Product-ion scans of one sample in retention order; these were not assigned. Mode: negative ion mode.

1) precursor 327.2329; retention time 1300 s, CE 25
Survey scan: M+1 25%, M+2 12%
75.007|66
87.929|56
114.931|60
246.296|65
283.243|66
301.207|90
301.244|100

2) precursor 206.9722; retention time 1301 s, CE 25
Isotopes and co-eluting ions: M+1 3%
85.079|3
110.942|3
118.992|15
121.029|5
158.937|3
162.982|100
163.077|4
163.111|3
164.896|3
206.973|49

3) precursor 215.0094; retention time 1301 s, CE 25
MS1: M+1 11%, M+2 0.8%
214.960|1
214.970|1
215.009|100
215.058|1
215.127|1

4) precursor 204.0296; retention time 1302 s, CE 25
160.040|36
204.030|100

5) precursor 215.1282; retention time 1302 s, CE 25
214.960|1
215.009|100
215.048|1
215.057|1
215.127|1

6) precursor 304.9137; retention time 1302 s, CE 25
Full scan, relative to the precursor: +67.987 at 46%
146.960|15
174.955|100
302.735|3

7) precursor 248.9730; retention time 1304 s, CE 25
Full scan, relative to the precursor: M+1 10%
112.984|5
154.973|2
248.973|100

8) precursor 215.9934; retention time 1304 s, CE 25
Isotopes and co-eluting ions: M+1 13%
144.008|2
215.993|100

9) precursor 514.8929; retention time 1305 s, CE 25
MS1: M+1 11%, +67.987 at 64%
174.956|100
177.051|25
228.121|23
228.143|44
242.943|54
246.732|19
260.032|22
301.214|36
301.370|20
459.160|23

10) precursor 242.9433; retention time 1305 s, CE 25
79.992|2
146.960|24
174.955|100
187.158|3
225.149|6

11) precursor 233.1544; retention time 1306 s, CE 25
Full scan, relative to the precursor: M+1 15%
100.925|3
116.920|3
144.951|2
159.065|10
164.927|6
176.942|3
188.942|7
189.055|3
233.154|100

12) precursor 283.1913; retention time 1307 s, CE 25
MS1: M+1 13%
77.016|11
178.195|12
228.995|18
265.182|19
283.194|100

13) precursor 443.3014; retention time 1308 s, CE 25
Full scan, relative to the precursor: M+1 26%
88.934|37
104.098|33
113.023|100
124.960|40
227.854|69
227.875|45
249.244|37
301.221|75
405.962|39

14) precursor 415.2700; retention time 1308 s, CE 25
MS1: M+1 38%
107.888|66
113.023|62
189.140|72
200.095|71
206.985|69
278.913|100
324.040|66

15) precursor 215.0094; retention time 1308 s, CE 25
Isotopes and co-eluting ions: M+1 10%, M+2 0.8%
214.961|1
214.970|1
215.009|100
215.048|1
215.058|1
215.127|1

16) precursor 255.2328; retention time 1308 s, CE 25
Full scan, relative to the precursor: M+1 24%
134.912|4
255.233|100

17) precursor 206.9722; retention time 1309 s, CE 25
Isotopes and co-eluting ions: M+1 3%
118.992|13
121.028|7
135.044|3
162.982|100
163.004|4
163.077|5
163.112|3
206.972|48

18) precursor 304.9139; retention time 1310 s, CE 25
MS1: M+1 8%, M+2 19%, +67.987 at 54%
144.902|3
146.960|16
152.065|2
168.801|3
174.955|100
188.966|3
197.237|3
301.230|8
302.338|2
304.915|4

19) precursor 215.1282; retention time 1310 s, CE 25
214.960|1
215.009|100
215.048|1
215.058|1
215.127|1

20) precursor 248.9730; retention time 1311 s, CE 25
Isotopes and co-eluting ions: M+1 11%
112.985|5
154.973|2
180.911|1
248.973|100

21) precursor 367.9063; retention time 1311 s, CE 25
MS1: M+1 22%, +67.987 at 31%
150.549|33
153.199|27
175.275|37
187.942|75
231.530|31
231.930|100

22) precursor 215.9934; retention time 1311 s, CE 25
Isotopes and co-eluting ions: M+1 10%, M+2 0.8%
144.008|2
215.993|100

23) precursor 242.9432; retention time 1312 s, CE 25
146.960|30
161.131|3
174.955|100
225.149|6
228.767|3

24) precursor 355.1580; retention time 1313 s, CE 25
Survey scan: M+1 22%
84.970|39
158.072|50
184.940|44
226.876|99
226.900|52
301.213|65
355.156|100

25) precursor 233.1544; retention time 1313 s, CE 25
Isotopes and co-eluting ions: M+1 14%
97.064|5
115.920|3
159.065|8
164.926|7
176.942|3
188.942|6
228.287|3
233.154|100

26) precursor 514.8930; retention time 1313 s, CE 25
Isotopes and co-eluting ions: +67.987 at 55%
87.662|18
112.564|16
140.230|15
174.955|100
242.944|79
301.228|24

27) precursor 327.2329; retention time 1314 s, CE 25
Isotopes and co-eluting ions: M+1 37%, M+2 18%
75.007|39
175.973|41
283.243|71
301.227|100

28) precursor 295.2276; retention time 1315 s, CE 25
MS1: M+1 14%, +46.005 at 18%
80.953|7
89.953|6
94.989|7
115.920|15
158.977|47
164.926|15
227.071|12
227.093|11
295.228|100

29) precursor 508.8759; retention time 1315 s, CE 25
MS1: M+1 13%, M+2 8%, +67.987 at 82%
79.958|6
110.942|8
157.986|7
174.956|32
301.224|8
304.914|100

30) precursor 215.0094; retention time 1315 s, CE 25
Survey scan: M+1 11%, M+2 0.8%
214.960|1
215.009|100
215.048|1
215.057|1
215.127|1

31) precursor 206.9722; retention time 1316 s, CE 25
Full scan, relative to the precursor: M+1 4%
110.939|3
118.992|16
121.028|5
135.043|4
155.928|3
162.893|3
162.982|100
163.039|3
206.972|50

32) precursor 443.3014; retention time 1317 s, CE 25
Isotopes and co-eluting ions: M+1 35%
75.751|43
82.831|44
102.468|45
113.023|100
125.598|38
229.351|45
229.375|63
360.481|45
377.660|45

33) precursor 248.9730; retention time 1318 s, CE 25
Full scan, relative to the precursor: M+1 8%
112.985|3
154.973|1
248.973|100

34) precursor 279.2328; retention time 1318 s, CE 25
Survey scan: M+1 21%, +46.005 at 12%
185.175|4
279.233|100

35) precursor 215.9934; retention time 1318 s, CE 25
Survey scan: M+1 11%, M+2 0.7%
125.872|1
144.008|2
157.862|1
215.993|100

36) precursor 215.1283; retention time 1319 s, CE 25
214.961|1
214.970|1
215.009|100
215.048|1
215.059|1
215.127|1

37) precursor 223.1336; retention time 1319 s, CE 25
84.973|18
162.892|33
173.909|19
179.107|28
181.123|27
190.888|32
223.133|100

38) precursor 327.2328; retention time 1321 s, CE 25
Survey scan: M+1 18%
75.008|49
178.161|30
183.864|29
221.156|30
283.243|67
301.222|91
327.228|100

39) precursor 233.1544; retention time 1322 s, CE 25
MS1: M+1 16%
97.065|4
100.925|4
116.919|4
145.922|3
159.066|8
164.927|5
176.941|3
188.943|6
227.049|7
233.154|100

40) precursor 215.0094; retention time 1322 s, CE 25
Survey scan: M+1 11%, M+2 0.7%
214.961|1
214.971|1
215.009|100
215.048|1
215.058|1
215.127|1

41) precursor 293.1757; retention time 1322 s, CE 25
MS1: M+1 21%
78.969|5
136.098|6
138.894|5
193.160|14
220.146|15
221.154|58
236.105|100
249.187|8
293.177|60

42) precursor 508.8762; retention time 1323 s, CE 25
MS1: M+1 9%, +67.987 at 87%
91.934|8
145.009|9
174.955|37
220.804|8
301.218|11
304.914|100

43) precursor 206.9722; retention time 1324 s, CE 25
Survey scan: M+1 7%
118.992|18
162.982|100
163.004|4
163.040|4
163.076|4
163.113|3
206.972|57

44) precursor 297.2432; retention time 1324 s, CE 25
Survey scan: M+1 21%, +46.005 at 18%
144.911|4
297.243|100

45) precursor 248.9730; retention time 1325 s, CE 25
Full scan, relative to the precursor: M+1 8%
112.984|4
154.972|2
180.912|1
248.973|100

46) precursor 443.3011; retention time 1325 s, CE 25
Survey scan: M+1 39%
98.870|50
110.944|61
113.023|100
151.858|52
268.004|59
294.757|48
396.874|52
405.749|52

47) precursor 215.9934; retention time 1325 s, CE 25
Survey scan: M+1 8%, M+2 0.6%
125.873|1
144.008|2
157.863|1
215.993|100

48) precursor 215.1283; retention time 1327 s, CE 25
214.960|1
215.009|100
215.048|1
215.058|1
215.127|1

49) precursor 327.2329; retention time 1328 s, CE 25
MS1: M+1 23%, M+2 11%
110.946|36
283.244|66
301.232|100

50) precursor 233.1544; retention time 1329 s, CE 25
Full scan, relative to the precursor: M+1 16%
97.065|5
100.925|4
116.919|3
159.065|9
164.926|6
188.942|6
189.091|3
206.953|3
228.275|6
233.154|100

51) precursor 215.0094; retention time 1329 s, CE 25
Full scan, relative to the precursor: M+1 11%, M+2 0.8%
214.961|1
214.970|1
215.009|100
215.048|1
215.059|1
215.127|1

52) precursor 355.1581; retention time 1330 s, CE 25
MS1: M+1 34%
98.909|22
116.927|36
232.075|25
263.110|22
355.156|100

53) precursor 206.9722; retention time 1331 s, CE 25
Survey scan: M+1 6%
112.060|3
118.992|14
121.029|8
162.982|100
163.004|3
163.075|4
163.112|4
206.972|54

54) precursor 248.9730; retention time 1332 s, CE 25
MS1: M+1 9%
112.984|4
154.973|1
248.973|100

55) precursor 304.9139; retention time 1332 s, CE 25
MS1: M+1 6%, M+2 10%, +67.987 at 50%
110.940|2
146.960|19
174.955|100
301.230|6
304.913|4

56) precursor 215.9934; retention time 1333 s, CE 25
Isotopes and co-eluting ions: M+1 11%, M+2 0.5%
144.008|2
157.862|1
215.993|100

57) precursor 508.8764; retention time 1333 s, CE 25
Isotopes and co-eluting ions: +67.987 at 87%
117.000|8
174.955|36
301.232|13
304.914|100
337.103|8

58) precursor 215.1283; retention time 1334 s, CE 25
214.960|1
215.009|100
215.048|1
215.058|1
215.128|1

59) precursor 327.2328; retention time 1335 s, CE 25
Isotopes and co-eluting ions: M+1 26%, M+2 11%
75.008|34
80.110|37
153.157|30
283.243|72
301.214|100

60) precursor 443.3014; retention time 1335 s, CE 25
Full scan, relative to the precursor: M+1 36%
110.941|72
113.023|100
240.101|54
301.227|64
302.007|61
372.896|52
417.742|71

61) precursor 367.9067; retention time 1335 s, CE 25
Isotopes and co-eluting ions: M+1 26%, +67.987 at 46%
94.440|38
98.278|38
150.961|39
156.215|37
187.941|100
231.932|87
261.499|42

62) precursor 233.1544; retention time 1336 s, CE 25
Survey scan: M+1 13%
95.867|2
97.065|3
100.924|3
116.920|4
117.928|3
159.065|9
164.926|4
176.941|3
188.942|6
233.154|100

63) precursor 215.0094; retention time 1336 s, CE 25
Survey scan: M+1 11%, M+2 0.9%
214.961|1
214.970|1
215.009|100
215.059|1
215.128|1

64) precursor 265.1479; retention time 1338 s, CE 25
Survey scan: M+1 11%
96.959|4
265.148|100

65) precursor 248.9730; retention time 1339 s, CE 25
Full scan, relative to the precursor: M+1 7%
112.985|4
154.973|1
180.911|1
248.973|100

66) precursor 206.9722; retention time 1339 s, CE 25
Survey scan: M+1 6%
118.992|17
121.028|4
144.893|2
162.982|100
163.004|5
163.039|3
163.075|3
206.972|44

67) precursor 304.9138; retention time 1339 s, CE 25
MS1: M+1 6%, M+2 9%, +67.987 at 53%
146.960|15
174.955|100
280.307|2
283.994|2
304.913|3

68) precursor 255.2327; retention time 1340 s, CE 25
237.149|4
255.233|100

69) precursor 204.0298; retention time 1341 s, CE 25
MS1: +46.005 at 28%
109.100|23
160.040|37
204.030|100

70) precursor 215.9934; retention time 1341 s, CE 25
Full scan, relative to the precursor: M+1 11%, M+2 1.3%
144.008|2
157.863|1
215.993|100

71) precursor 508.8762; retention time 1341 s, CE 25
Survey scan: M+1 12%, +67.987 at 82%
144.945|9
174.956|39
191.100|7
258.278|8
301.223|9
304.914|100
365.061|7

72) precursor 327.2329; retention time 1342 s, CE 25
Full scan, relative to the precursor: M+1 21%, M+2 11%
75.008|47
269.854|35
283.244|81
301.233|100

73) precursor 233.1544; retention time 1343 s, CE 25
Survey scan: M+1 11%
97.065|3
100.925|4
115.920|3
116.919|4
159.065|10
164.927|3
188.942|5
197.230|2
214.047|2
233.154|100

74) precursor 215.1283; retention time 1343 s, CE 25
214.961|1
214.970|1
215.009|100
215.048|1
215.059|1
215.128|1

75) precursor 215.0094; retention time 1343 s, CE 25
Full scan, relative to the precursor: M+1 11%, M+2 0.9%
214.960|1
215.009|100
215.048|1
215.058|1
215.127|1

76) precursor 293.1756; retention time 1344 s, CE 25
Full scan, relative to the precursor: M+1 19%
193.159|16
220.146|15
221.154|75
232.078|13
236.105|100
249.186|10
264.789|7
293.178|79

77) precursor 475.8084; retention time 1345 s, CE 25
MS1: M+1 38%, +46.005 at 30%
144.894|35
187.863|34
197.785|35
228.284|63
301.224|46
334.246|41
401.807|100
472.208|38
475.808|39

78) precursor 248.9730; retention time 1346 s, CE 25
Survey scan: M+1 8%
112.985|4
154.973|1
229.877|1
248.973|100

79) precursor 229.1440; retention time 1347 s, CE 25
110.937|14
143.988|13
182.954|38
199.849|14
211.134|23
229.144|100

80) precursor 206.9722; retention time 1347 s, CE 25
104.986|3
118.992|13
121.028|5
135.046|2
138.911|3
161.044|3
162.982|100
163.075|5
177.108|3
206.972|46

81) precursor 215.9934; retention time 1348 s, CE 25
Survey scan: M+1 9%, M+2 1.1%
144.008|2
157.862|1
215.993|100

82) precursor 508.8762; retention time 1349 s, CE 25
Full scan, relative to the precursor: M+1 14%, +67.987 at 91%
174.956|29
228.147|12
241.082|5
258.253|6
275.823|6
288.013|6
301.221|9
304.914|100
393.175|6

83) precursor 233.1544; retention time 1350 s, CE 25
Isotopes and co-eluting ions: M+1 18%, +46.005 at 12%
97.065|3
114.151|2
115.920|2
116.920|3
145.923|4
159.066|11
164.927|6
176.941|3
188.942|6
233.154|100

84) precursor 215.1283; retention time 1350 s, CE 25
214.960|1
215.009|100
215.048|1
215.057|1
215.128|1

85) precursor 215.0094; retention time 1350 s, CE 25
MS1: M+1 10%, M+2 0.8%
214.960|1
215.009|100
215.048|1
215.058|1
215.127|1

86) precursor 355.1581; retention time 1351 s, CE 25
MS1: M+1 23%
210.659|15
215.286|16
301.207|33
355.157|100

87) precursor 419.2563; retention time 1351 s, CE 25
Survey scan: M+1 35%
133.475|39
202.606|40
262.881|37
282.608|34
283.264|100
398.360|39

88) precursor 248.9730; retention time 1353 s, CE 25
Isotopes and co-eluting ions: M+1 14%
112.985|3
154.973|1
204.897|2
248.973|100

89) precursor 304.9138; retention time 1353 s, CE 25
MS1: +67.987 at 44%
130.983|5
146.938|4
146.960|13
158.978|14
174.955|100
248.922|4
264.835|3
301.224|10

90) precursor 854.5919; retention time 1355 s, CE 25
137.914|18
259.737|18
283.264|38
303.232|100
312.789|16
468.470|15
794.569|39

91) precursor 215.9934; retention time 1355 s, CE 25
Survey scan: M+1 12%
125.872|1
144.008|2
157.862|2
215.993|100

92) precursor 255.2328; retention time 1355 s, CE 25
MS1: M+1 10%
186.929|6
255.233|100

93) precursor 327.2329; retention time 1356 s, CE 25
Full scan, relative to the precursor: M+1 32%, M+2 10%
113.083|26
114.881|30
240.025|28
283.243|35
301.204|62
324.964|29
325.348|26
327.230|100

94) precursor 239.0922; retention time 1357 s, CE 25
102.955|51
143.138|39
195.104|46
195.139|87
228.796|69
239.093|100

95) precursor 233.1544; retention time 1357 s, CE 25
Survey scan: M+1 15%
97.064|4
100.925|3
116.920|3
117.928|3
144.952|2
159.065|7
164.926|4
188.942|5
227.099|6
233.154|100

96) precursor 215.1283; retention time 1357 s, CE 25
214.960|1
215.009|100
215.048|1
215.058|1
215.128|1

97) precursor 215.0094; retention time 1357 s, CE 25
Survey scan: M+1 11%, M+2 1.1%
214.960|1
215.009|100
215.048|1
215.058|1
215.128|1

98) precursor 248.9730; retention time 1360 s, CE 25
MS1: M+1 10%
112.985|3
154.973|1
248.973|100

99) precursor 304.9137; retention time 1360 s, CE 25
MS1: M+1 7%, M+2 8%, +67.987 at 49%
146.960|17
174.955|100
301.218|3
304.913|4

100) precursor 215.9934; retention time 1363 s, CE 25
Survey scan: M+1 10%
144.008|2
157.862|1
215.993|100

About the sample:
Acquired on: Thermo Q Exactive Plus Orbitrap
Study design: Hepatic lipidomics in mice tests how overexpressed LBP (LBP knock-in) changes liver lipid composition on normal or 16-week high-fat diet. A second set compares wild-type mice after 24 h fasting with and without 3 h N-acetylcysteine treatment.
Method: negative mode, reversed phase C18
Run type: pooled QC
Sample: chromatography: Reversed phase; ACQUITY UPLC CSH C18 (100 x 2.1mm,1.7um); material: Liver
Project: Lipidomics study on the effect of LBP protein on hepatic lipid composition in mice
